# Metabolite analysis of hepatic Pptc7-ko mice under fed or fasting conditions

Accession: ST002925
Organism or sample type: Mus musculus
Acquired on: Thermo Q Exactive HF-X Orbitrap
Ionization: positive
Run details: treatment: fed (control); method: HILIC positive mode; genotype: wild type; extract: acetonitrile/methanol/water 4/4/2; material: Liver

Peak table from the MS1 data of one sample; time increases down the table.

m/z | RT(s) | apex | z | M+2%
873.4648 | 37 | 1.2e6 | - | -
346.3307 | 37 | 1.1e6 | - | -
956.5607 | 37 | 1.1e6 | - | -
531.3250 | 37 | 8.5e5 | 2 | -
423.2738 | 37 | 8.3e5 | - | -
917.4905 | 37 | 6.3e5 | - | -
761.3915 | 37 | 5.2e5 | - | -
395.1668 | 37 | 4.6e5 | - | -
562.3425 | 37 | 3.7e6 | 2 | -
304.2840 | 37 | 3.5e6 | 1 | -
277.1042 | 37 | 3.3e6 | - | -
785.4125 | 37 | 3.2e6 | 1 | -
694.4179 | 37 | 2.8e6 | 2 | -
540.3291 | 37 | 2.7e6 | 2 | -
518.3168 | 37 | 2.6e6 | 2 | -
433.2036 | 37 | 2.5e6 | 1 | -
186.9950 | 37 | 2.2e6 | - | -
496.3026 | 37 | 2.2e6 | 2 | -
389.1771 | 37 | 2.1e6 | - | -
560.2621 | 37 | 2.1e6 | 1 | -
784.4848 | 37 | 1.9e6 | - | -
233.0781 | 37 | 1.6e6 | - | -
757.3592 | 37 | 1.5e6 | - | -
218.1076 | 37 | 1.5e6 | - | -
210.0790 | 37 | 1.4e6 | - | -
345.1511 | 37 | 1.4e6 | - | -
294.0222 | 37 | 1.3e6 | - | -
630.8590 | 37 | 1.3e6 | - | -
337.1039 | 37 | 1.2e6 | - | -
554.2564 | 37 | 1.1e6 | - | -
845.4128 | 37 | 1.1e6 | - | -
474.2888 | 37 | 9.9e5 | - | -
674.8852 | 37 | 9.4e5 | - | -
268.9977 | 37 | 9.4e5 | - | -
842.4935 | 37 | 9.1e5 | - | -
457.1802 | 37 | 8.7e5 | - | -
520.7936 | 37 | 8.5e5 | - | -
798.4686 | 37 | 8.3e5 | - | -
301.1255 | 37 | 7.7e5 | - | -
401.7229 | 37 | 7.7e5 | - | -
383.1436 | 37 | 7.2e5 | - | -
257.1783 | 37 | 6.8e5 | - | -
889.4382 | 37 | 6.8e5 | - | -
710.4142 | 37 | 6.8e5 | - | -
715.3698 | 37 | 6.3e5 | - | -
307.2349 | 37 | 6.1e5 | - | -
847.4489 | 37 | 5.6e5 | - | -
759.3968 | 37 | 5.6e5 | - | -
754.4400 | 37 | 5.5e5 | - | -
284.9718 | 37 | 5.3e5 | - | -
735.3334 | 37 | 4.9e5 | - | -
248.0378 | 37 | 4.9e5 | - | -
666.3882 | 37 | 4.8e5 | - | -
270.3148 | 37 | 4.6e5 | - | -
319.3027 | 37 | 4.6e5 | - | -
589.3269 | 37 | 4.0e5 | - | -
606.3684 | 38 | 3.7e6 | 2 | -
762.5042 | 38 | 3.6e6 | 1 | -
716.5209 | 38 | 3.6e6 | 1 | 17
672.4072 | 38 | 3.3e6 | 2 | -
332.3303 | 38 | 3.2e6 | 1 | -
290.2682 | 38 | 2.9e6 | 1 | -
279.2037 | 38 | 2.8e6 | 1 | -
836.5434 | 38 | 2.7e6 | 1 | -
788.5170 | 38 | 2.6e6 | 1 | -
232.0610 | 38 | 2.5e6 | - | -
738.5047 | 38 | 2.4e6 | 1 | -
716.4354 | 38 | 1.7e6 | 2 | -
744.5521 | 38 | 1.4e6 | 1 | -
814.5334 | 38 | 1.3e6 | 1 | -
652.8722 | 38 | 1.2e6 | - | -
812.5156 | 38 | 1.1e6 | 1 | -
854.5671 | 38 | 1.1e6 | 1 | -
743.5390 | 38 | 1.0e6 | - | -
586.8328 | 38 | 9.0e5 | - | -
316.2110 | 38 | 8.2e5 | - | -
858.5230 | 38 | 8.0e5 | - | -
542.8065 | 38 | 7.2e5 | - | -
564.8201 | 38 | 6.9e5 | - | -
802.4763 | 38 | 6.7e5 | - | -
856.5782 | 38 | 6.6e5 | - | -
851.3952 | 38 | 6.3e5 | - | -
718.9112 | 38 | 6.2e5 | - | -
374.3022 | 38 | 5.5e5 | - | -
671.3443 | 38 | 5.4e5 | - | -
392.3123 | 38 | 4.7e5 | - | -
583.2915 | 38 | 4.6e5 | - | -
760.4569 | 38 | 4.6e5 | - | -
409.1610 | 38 | 4.4e5 | - | -
828.5505 | 38 | 1.5e6 | 1 | -
804.5502 | 38 | 9.1e5 | - | -
284.2000 | 38 | 8.5e5 | - | -
243.1198 | 38 | 7.5e5 | - | -
222.0545 | 38 | 6.6e5 | - | -
199.9986 | 39 | 2.7e6 | - | -
181.0281 | 39 | 2.3e6 | - | -
165.0506 | 39 | 1.5e6 | - | -
199.0008 | 39 | 1.2e6 | - | -
206.0771 | 39 | 3.4e5 | - | -
832.5827 | 39 | 2.7e6 | 1 | -
834.5980 | 39 | 2.2e6 | 1 | -
830.5661 | 39 | 1.3e6 | 1 | -
631.3569 | 39 | 8.0e5 | - | -
423.7358 | 39 | 8.0e5 | - | -
780.5500 | 39 | 6.8e5 | - | -
200.9963 | 39 | 4.7e5 | - | -
758.5673 | 39 | 4.2e5 | - | -
434.7584 | 39 | 3.6e5 | - | -
374.3620 | 39 | 3.5e5 | - | -
257.0990 | 39 | 3.4e5 | - | -
787.5062 | 40 | 3.1e6 | - | -
782.5674 | 40 | 2.7e6 | 1 | 22
742.5343 | 40 | 2.3e6 | - | -
553.2548 | 40 | 2.0e6 | - | -
810.5984 | 40 | 1.6e6 | 1 | -
122.0965 | 40 | 8.7e5 | - | -
202.9689 | 40 | 7.7e5 | - | -
158.9638 | 40 | 7.7e5 | - | -
789.4673 | 40 | 7.4e5 | - | -
467.7622 | 40 | 7.0e5 | - | -
805.5544 | 40 | 6.4e5 | - | -
570.2325 | 40 | 6.3e5 | - | -
750.5402 | 40 | 3.8e5 | - | -
421.3163 | 40 | 2.7e6 | 1 | -
123.3898 | 40 | 1.7e6 | - | -
445.7493 | 40 | 1.3e6 | - | -
164.0736 | 40 | 1.1e6 | - | -
407.3009 | 40 | 8.6e5 | - | -
502.2787 | 40 | 6.7e5 | - | -
449.3476 | 40 | 5.0e5 | - | -
435.3151 | 40 | 4.4e5 | - | -
238.1467 | 40 | 3.7e5 | - | -
795.5661 | 40 | 3.3e5 | - | -
119.0604 | 41 | 2.3e6 | - | -
174.9377 | 41 | 5.0e5 | - | -
488.3008 | 41 | 3.6e5 | - | -
122.7211 | 42 | 1.2e6 | - | -
123.0304 | 42 | 6.2e5 | - | -
809.5157 | 42 | 3.4e5 | - | -
577.5176 | 42 | 3.2e5 | - | -
556.4409 | 42 | 3.1e5 | - | -
626.5214 | 42 | 3.1e5 | - | -
446.2526 | 43 | 2.3e6 | 1 | -
708.5105 | 43 | 1.2e6 | 1 | -
123.3914 | 43 | 9.7e5 | - | -
79.9902 | 43 | 3.0e6 | - | -
119.0604 | 43 | 2.2e6 | - | -
638.3458 | 43 | 8.5e5 | 1 | -
712.2996 | 43 | 7.3e5 | 1 | -
467.0878 | 43 | 6.6e5 | - | -
498.3068 | 44 | 9.7e5 | - | -
367.0214 | 44 | 5.7e5 | - | -
550.2649 | 44 | 3.2e5 | - | -
382.9951 | 44 | 3.2e5 | - | -
694.4947 | 44 | 5.8e5 | 1 | -
567.1514 | 44 | 3.3e5 | - | -
599.3890 | 45 | 1.2e6 | 1 | -
146.1173 | 46 | 3.1e6 | 1 | -
300.6999 | 46 | 5.0e5 | - | -
120.9662 | 46 | 1.5e6 | - | -
255.0646 | 46 | 8.3e5 | - | -
132.1019 | 46 | 7.4e5 | - | -
412.7448 | 46 | 3.3e5 | - | -
184.0602 | 47 | 7.4e5 | - | -
686.4375 | 47 | 2.2e6 | 1 | -
294.0222 | 47 | 1.8e6 | - | -
528.2698 | 47 | 5.4e5 | - | -
489.3172 | 47 | 3.1e5 | - | -
79.9902 | 48 | 2.3e6 | - | -
247.1147 | 48 | 1.7e6 | - | -
113.0711 | 48 | 1.3e6 | - | -
98.0716 | 48 | 1.2e6 | - | -
119.0604 | 48 | 2.0e6 | - | -
219.1126 | 48 | 1.1e6 | - | -
202.0859 | 48 | 6.1e5 | - | -
268.9979 | 48 | 3.9e5 | - | -
459.1772 | 48 | 3.1e5 | - | -
163.0863 | 49 | 4.1e5 | - | -
245.1855 | 50 | 3.0e6 | 1 | -
726.4609 | 50 | 7.3e5 | - | -
460.3775 | 50 | 5.0e5 | - | -
620.4367 | 50 | 3.5e5 | - | -
136.9399 | 50 | 9.9e5 | - | -
659.3886 | 50 | 3.3e5 | - | -
196.0965 | 51 | 2.7e6 | 1 | -
79.0217 | 51 | 2.5e6 | - | -
272.0921 | 51 | 9.7e5 | - | -
136.0754 | 51 | 5.0e5 | - | -
170.1171 | 51 | 4.2e5 | - | -
233.0781 | 51 | 1.4e6 | - | -
212.1488 | 51 | 1.2e6 | - | -
250.1098 | 51 | 5.6e5 | - | -
446.3621 | 51 | 5.2e5 | 1 | -
122.3618 | 51 | 3.3e5 | - | -
138.0911 | 52 | 1.4e6 | - | -
721.5053 | 52 | 1.3e6 | 1 | -
248.0380 | 52 | 1.0e6 | - | -
226.0560 | 52 | 6.0e5 | - | -
177.1118 | 52 | 5.7e5 | - | -
223.1412 | 52 | 5.6e5 | - | -
610.3007 | 52 | 4.3e5 | - | -
512.4147 | 52 | 3.7e5 | - | -
608.8456 | 52 | 3.2e5 | - | -
104.9925 | 52 | 3.9e6 | - | -
345.1512 | 52 | 1.6e6 | - | -
168.1227 | 52 | 4.9e5 | - | -
439.1693 | 52 | 4.4e5 | - | -
627.3186 | 52 | 4.3e5 | - | -
727.4638 | 52 | 3.8e5 | - | -
277.1041 | 53 | 3.2e6 | 1 | -
123.3903 | 53 | 2.2e6 | - | -
708.5103 | 53 | 8.2e5 | 1 | -
125.0706 | 53 | 7.3e5 | - | -
102.0551 | 53 | 6.6e5 | - | -
89.0600 | 53 | 6.1e5 | - | -
263.1206 | 53 | 4.2e5 | - | -
284.2062 | 53 | 4.0e5 | - | -
189.0519 | 53 | 3.8e5 | - | -
390.1805 | 53 | 3.6e5 | - | -
421.1965 | 53 | 3.4e5 | - | -
119.0604 | 53 | 3.7e6 | 1 | -
122.7213 | 53 | 2.1e6 | - | -
79.0418 | 53 | 1.5e6 | - | -
475.1462 | 53 | 1.0e6 | - | -
200.0889 | 53 | 7.9e5 | - | -
96.0447 | 53 | 7.8e5 | - | -
477.1432 | 53 | 7.7e5 | - | -
78.0340 | 53 | 5.0e5 | - | -
270.1904 | 53 | 4.1e5 | - | -
231.0719 | 54 | 1.9e6 | - | -
188.0663 | 54 | 9.3e5 | - | -
165.0632 | 54 | 5.7e5 | - | -
122.0473 | 54 | 3.6e5 | - | -
389.1771 | 54 | 3.1e6 | - | -
114.0663 | 54 | 2.2e6 | - | -
143.0812 | 54 | 1.5e6 | - | -
243.1197 | 54 | 7.7e5 | - | -
373.0781 | 54 | 7.3e5 | - | -
367.1953 | 54 | 7.2e5 | - | -
156.0399 | 54 | 6.4e5 | - | -
238.1643 | 54 | 4.6e5 | - | -
323.1692 | 54 | 4.5e5 | - | -
266.1720 | 54 | 3.9e5 | - | -
346.1545 | 54 | 3.3e5 | - | -
168.0764 | 54 | 3.2e5 | - | -
122.9656 | 55 | 2.1e6 | - | -
97.0399 | 55 | 1.2e6 | - | -
499.1907 | 55 | 6.6e5 | - | -
244.1903 | 55 | 6.2e5 | - | -
328.2320 | 55 | 4.9e5 | - | -
314.2163 | 55 | 4.7e5 | - | -
381.1301 | 55 | 3.3e5 | - | -
81.0451 | 56 | 2.0e6 | - | -
113.0710 | 56 | 1.1e6 | - | -
343.1733 | 56 | 3.1e5 | - | -
480.2949 | 56 | 3.7e5 | - | -
441.3313 | 56 | 3.4e5 | - | -
428.2481 | 57 | 2.2e6 | 1 | -
198.3080 | 57 | 2.1e6 | 1 | -
411.2214 | 57 | 9.0e5 | - | -
384.2218 | 57 | 8.4e5 | - | -
197.9501 | 57 | 5.3e5 | - | -
223.0894 | 57 | 4.8e5 | - | -
449.1775 | 57 | 3.3e5 | - | -
210.0790 | 57 | 3.3e6 | 1 | -
862.5789 | 57 | 2.8e6 | 1 | -
524.3211 | 57 | 1.1e6 | 1 | -
407.1996 | 57 | 9.6e5 | - | -
121.0317 | 57 | 6.9e5 | - | -
728.3935 | 57 | 6.7e5 | - | -
491.0848 | 57 | 5.1e5 | - | -
608.3415 | 57 | 4.1e5 | - | -
198.0767 | 57 | 3.9e5 | - | -
509.8127 | 57 | 3.6e5 | - | -
643.1828 | 57 | 3.4e5 | - | -
984.5789 | 57 | 3.1e5 | - | -
223.1308 | 57 | 3.1e5 | - | -
209.1015 | 57 | 3.1e5 | - | -
337.1039 | 58 | 3.3e6 | 1 | -
197.4470 | 58 | 1.1e6 | - | -
198.8120 | 58 | 1.1e6 | 2 | -
791.4538 | 58 | 7.2e5 | - | -
627.2573 | 58 | 7.2e5 | - | -
548.2339 | 58 | 6.6e5 | - | -
641.1856 | 58 | 4.8e5 | - | -
406.1076 | 58 | 3.6e5 | - | -
135.0802 | 58 | 2.6e6 | 1 | -
299.1482 | 58 | 2.0e6 | - | -
165.0754 | 58 | 7.7e5 | - | -
455.2480 | 58 | 6.8e5 | - | -
120.0478 | 58 | 3.8e5 | - | -
84.0448 | 58 | 3.4e5 | - | -
222.1273 | 59 | 1.4e6 | - | -
310.2039 | 59 | 6.1e5 | - | -
652.3679 | 59 | 4.7e5 | - | -
983.5756 | 59 | 4.1e5 | - | -
340.1960 | 59 | 4.0e5 | - | -
653.3718 | 59 | 3.2e5 | - | -
472.2744 | 59 | 3.8e6 | 1 | -
790.4496 | 59 | 1.3e6 | - | -
614.3374 | 59 | 7.8e5 | - | -
568.3470 | 59 | 6.4e5 | - | -
493.2039 | 59 | 5.3e5 | - | -
718.5307 | 59 | 3.5e5 | - | -
854.5658 | 59 | 3.4e5 | - | -
445.2875 | 59 | 3.2e5 | - | -
118.0652 | 59 | 3.1e5 | - | -
371.2268 | 60 | 3.1e6 | 1 | -
102.0552 | 60 | 1.2e6 | - | -
84.0642 | 60 | 4.3e5 | - | -
696.3947 | 60 | 3.6e5 | - | -
729.3963 | 60 | 3.5e5 | - | -
218.9428 | 60 | 3.5e5 | - | -
79.9902 | 60 | 2.7e6 | - | -
409.1826 | 60 | 1.8e6 | 1 | -
108.0558 | 61 | 1.7e6 | - | -
517.3041 | 61 | 1.3e6 | - | -
226.1796 | 61 | 8.3e5 | - | -
203.1385 | 61 | 7.2e5 | - | -
499.2734 | 61 | 5.2e5 | - | -
267.1266 | 61 | 4.5e5 | - | -
458.2893 | 61 | 3.3e5 | - | -
305.1201 | 61 | 3.2e5 | - | -
200.0888 | 63 | 1.2e6 | - | -
238.1468 | 63 | 5.3e5 | - | -
537.2303 | 63 | 4.6e5 | - | -
139.0500 | 63 | 4.1e5 | - | -
357.0031 | 63 | 3.4e5 | - | -
98.0716 | 64 | 1.3e6 | - | -
335.0211 | 64 | 9.8e5 | - | -
134.0810 | 64 | 1.7e6 | - | -
383.1434 | 64 | 1.4e6 | 1 | 30
81.0452 | 64 | 1.1e6 | - | -
113.0711 | 64 | 6.8e5 | - | -
255.0645 | 64 | 5.3e5 | - | -
520.2703 | 64 | 4.0e5 | - | -
177.0655 | 65 | 3.0e6 | 1 | -
437.2347 | 65 | 2.5e6 | - | -
154.0496 | 65 | 1.7e6 | - | -
415.2527 | 65 | 1.2e6 | 1 | -
453.2083 | 65 | 9.1e5 | - | -
960.5413 | 65 | 8.1e5 | 1 | 25
136.0391 | 65 | 7.0e5 | - | -
712.2993 | 65 | 5.7e5 | - | -
289.2482 | 65 | 4.1e5 | - | -
515.3140 | 65 | 3.7e5 | - | -
815.5064 | 65 | 3.5e5 | - | -
178.1070 | 65 | 5.3e5 | - | -
225.1329 | 67 | 5.1e5 | - | -
247.1147 | 67 | 2.6e6 | 1 | -
168.0652 | 67 | 2.2e6 | 1 | -
577.5181 | 67 | 1.4e6 | 1 | -
150.0547 | 67 | 1.2e6 | - | -
603.5333 | 67 | 3.9e5 | 1 | -
565.2821 | 68 | 3.2e6 | 1 | 7
575.5023 | 68 | 8.4e5 | 1 | -
551.1801 | 68 | 6.4e5 | 1 | -
298.1676 | 68 | 6.1e5 | - | -
581.2560 | 68 | 5.7e5 | - | -
438.2383 | 68 | 5.6e5 | - | -
771.5128 | 68 | 5.2e5 | 1 | -
407.1878 | 68 | 3.6e5 | - | -
543.3000 | 68 | 3.7e5 | - | -
100.0760 | 69 | 5.3e5 | - | -
222.0545 | 69 | 3.3e5 | - | -
602.4038 | 69 | 3.0e5 | 1 | -
481.2610 | 70 | 1.9e6 | 1 | -
251.0899 | 70 | 1.1e6 | - | -
549.1831 | 70 | 9.6e5 | - | -
722.5080 | 70 | 7.3e5 | 1 | -
98.0716 | 70 | 6.6e5 | - | -
395.1667 | 70 | 4.2e5 | - | -
200.9963 | 70 | 3.9e5 | - | -
912.5378 | 71 | 3.4e6 | 1 | 20
222.1154 | 71 | 3.0e6 | 1 | -
664.2965 | 71 | 1.9e6 | 1 | 11
304.2841 | 71 | 1.1e6 | - | -
497.2350 | 71 | 7.2e5 | - | -
421.3164 | 71 | 6.7e5 | - | -
252.1081 | 71 | 4.2e5 | - | -
291.1194 | 71 | 3.2e5 | - | -
672.9094 | 71 | 3.1e5 | - | -
296.0983 | 71 | 3.4e6 | 1 | -
219.0625 | 71 | 1.0e6 | - | -
459.2790 | 71 | 5.9e5 | - | -
205.9434 | 71 | 3.8e5 | - | -
609.3082 | 72 | 3.0e6 | 1 | -
606.3627 | 72 | 6.7e5 | - | -
198.1331 | 72 | 5.7e5 | - | -
625.2819 | 72 | 5.5e5 | - | -
434.3115 | 72 | 5.3e5 | 1 | -
865.5333 | 72 | 4.9e5 | 1 | -
232.0824 | 72 | 3.5e5 | - | -
453.2953 | 72 | 3.4e5 | - | -
392.2112 | 72 | 3.3e5 | - | -
146.9801 | 73 | 3.7e6 | 1 | -
181.1067 | 73 | 2.8e6 | 1 | -
167.0813 | 73 | 3.7e5 | - | -
81.0452 | 74 | 1.4e6 | - | -
98.0716 | 74 | 1.3e6 | - | -
